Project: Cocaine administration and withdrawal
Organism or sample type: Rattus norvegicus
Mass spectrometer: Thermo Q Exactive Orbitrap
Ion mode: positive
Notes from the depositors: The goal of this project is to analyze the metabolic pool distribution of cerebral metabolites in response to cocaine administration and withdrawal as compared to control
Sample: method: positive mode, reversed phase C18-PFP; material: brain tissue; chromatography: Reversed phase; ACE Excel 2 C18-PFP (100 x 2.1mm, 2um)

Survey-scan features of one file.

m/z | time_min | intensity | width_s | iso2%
414.0 | 2.19 | 5.3e5 | 2 | -
399.9 | 2.19 | 4.5e5 | 2 | 3
205.1 | 2.20 | 2.8e7 | 2 | 1
408.9 | 2.20 | 2.0e6 | 2 | 3
188.2 | 2.20 | 2.2e5 | 2 | -
408.3 | 2.21 | 1.8e5 | 3 | -
431.0 | 2.21 | 1.4e5 | 2 | -
288.3 | 2.21 | 2.3e5 | 2 | -
471.7 | 2.21 | 2.1e5 | 2 | -
256.1 | 2.22 | 2.2e5 | 2 | -
316.2 | 2.27 | 1.7e5 | 2 | -
612.5 | 2.28 | 1.4e5 | 3 | -
459.7 | 2.29 | 3.2e5 | 3 | -
367.9 | 2.29 | 1.5e5 | 2 | -
90.4 | 2.32 | 1.5e5 | 44 | -
130.2 | 2.33 | 2.9e6 | 2 | -
96.0 | 2.36 | 2.4e5 | 17 | -
626.1 | 2.42 | 1.4e5 | 3 | 18
375.1 | 2.42 | 1.3e5 | 2 | 7
114.2 | 2.43 | 4.1e5 | 3 | -
300.1 | 2.43 | 3.3e5 | 2 | -
224.1 | 2.44 | 1.5e5 | 2 | -
596.4 | 2.45 | 3.7e5 | 3 | -
477.3 | 2.45 | 1.9e5 | 2 | -
227.2 | 2.50 | 4.0e5 | 18 | -
118.2 | 2.50 | 2.1e5 | 158 | -
197.1 | 2.50 | 7.1e5 | 2 | -
198.1 | 2.50 | 2.3e5 | 2 | -
536.1 | 2.52 | 1.4e5 | 4 | -
416.1 | 2.52 | 6.5e5 | 3 | 8
187.0 | 2.52 | 5.1e5 | 3 | -
169.2 | 2.53 | 6.8e6 | 2 | -
170.2 | 2.53 | 1.8e6 | 2 | -
186.0 | 2.53 | 1.8e6 | 3 | -
336.8 | 2.53 | 8.7e5 | 2 | -
335.9 | 2.53 | 4.4e5 | 2 | -
358.9 | 2.53 | 4.4e5 | 2 | -
337.8 | 2.53 | 3.9e5 | 2 | -
360.0 | 2.53 | 2.2e5 | 2 | -
552.6 | 2.53 | 2.0e5 | 3 | -
